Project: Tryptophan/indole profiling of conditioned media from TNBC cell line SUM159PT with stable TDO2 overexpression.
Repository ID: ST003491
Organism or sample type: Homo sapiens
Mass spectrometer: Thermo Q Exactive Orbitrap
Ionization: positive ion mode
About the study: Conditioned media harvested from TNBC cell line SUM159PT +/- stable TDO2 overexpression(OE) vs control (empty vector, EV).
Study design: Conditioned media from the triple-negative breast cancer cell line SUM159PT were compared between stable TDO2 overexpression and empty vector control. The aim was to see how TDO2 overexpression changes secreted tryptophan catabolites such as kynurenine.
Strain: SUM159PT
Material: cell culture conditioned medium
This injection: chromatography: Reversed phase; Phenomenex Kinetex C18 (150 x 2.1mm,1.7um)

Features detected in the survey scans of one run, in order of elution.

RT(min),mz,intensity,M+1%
0.60,802.962,1.1e5,-
0.60,189.159,5.7e5,-
0.60,135.003,5.5e5,-
0.60,218.222,5.4e5,-
0.60,826.968,4.5e5,-
0.60,436.879,3.9e5,-
0.60,322.886,3.6e5,-
0.60,894.956,3.5e5,-
0.60,105.042,3.1e5,-
0.60,696.928,2.9e5,-
0.60,504.868,2.9e5,-
0.60,594.946,2.0e5,-
0.60,263.013,1.9e5,-
0.60,122.924,1.3e5,-
0.60,175.108,1.3e5,-
0.61,300.904,6.2e5,-
0.61,255.978,3.6e5,-
0.61,327.015,3.6e5,-
0.61,368.891,3.3e5,-
0.61,254.899,3.3e5,-
0.61,186.912,3.0e5,-
0.61,629.861,1.9e5,-
0.61,139.048,1.3e5,-
0.61,82.026,1.2e5,-
0.61,195.099,8.6e4,-
0.61,612.977,6.3e5,-
0.61,269.993,3.8e5,-
0.61,199.990,2.3e5,-
0.61,435.018,2.1e5,-
0.61,259.027,1.8e5,-
0.62,367.031,6.3e5,-
0.62,433.092,5.0e5,-
0.62,324.096,5.0e5,-
0.62,245.063,4.6e5,-
0.62,546.986,3.9e5,-
0.62,180.074,3.8e5,-
0.62,120.003,3.6e5,-
0.62,235.056,3.1e5,-
0.62,339.027,2.7e5,-
0.62,345.028,2.6e5,-
0.62,479.162,2.6e5,-
0.62,301.141,2.1e5,-
0.63,210.888,5.8e5,-
0.63,404.820,4.9e5,-
0.63,213.075,4.7e5,-
0.63,177.024,4.4e5,-
0.63,164.029,4.2e5,-
0.63,290.875,3.3e5,-
0.63,357.002,3.0e5,-
0.63,244.870,2.9e5,-
0.63,65.271,2.6e5,-
0.63,335.000,2.6e5,-
0.63,290.855,2.6e5,-
0.63,180.904,2.4e5,-
0.63,178.009,2.4e5,-
0.63,255.059,2.3e5,-
0.63,121.974,2.2e5,-
0.63,152.068,1.5e5,-
0.63,257.999,1.2e5,-
0.63,306.976,1.0e5,-
0.63,268.846,6.1e5,-
0.63,328.998,5.9e5,-
0.63,136.048,5.1e5,-
0.63,380.769,4.5e5,-
0.63,384.763,4.5e5,-
0.63,326.805,4.0e5,-
0.63,381.079,2.8e5,-
0.63,661.063,1.8e5,-
0.63,336.997,1.6e5,-
0.63,603.105,1.3e5,-
0.64,98.919,4.9e5,-
0.64,514.903,4.9e5,-
0.64,435.199,4.1e5,-
0.64,158.092,3.9e5,-
0.64,601.108,3.8e5,-
0.64,632.817,3.5e5,-
0.64,518.897,3.1e5,-
0.64,659.066,3.1e5,-
0.64,142.900,2.7e5,-
0.64,315.015,2.6e5,-
0.64,160.034,2.6e5,-
0.64,521.091,2.3e5,-
0.64,372.973,2.0e5,-
0.64,340.802,1.9e5,-
0.64,630.820,1.7e5,-
0.64,370.976,1.6e5,-
0.64,776.980,1.6e5,-
0.64,474.916,1.5e5,-
0.64,189.134,1.3e5,-
0.64,145.047,9.5e4,-
0.64,403.028,6.4e5,-
0.64,370.740,6.2e5,-
0.64,494.919,5.6e5,-
0.64,576.856,5.3e5,-
0.64,240.104,5.3e5,-
0.64,490.651,5.1e5,-
0.64,272.794,5.0e5,-
0.64,554.874,4.8e5,-
0.64,434.690,4.4e5,-
0.64,572.862,4.3e5,-
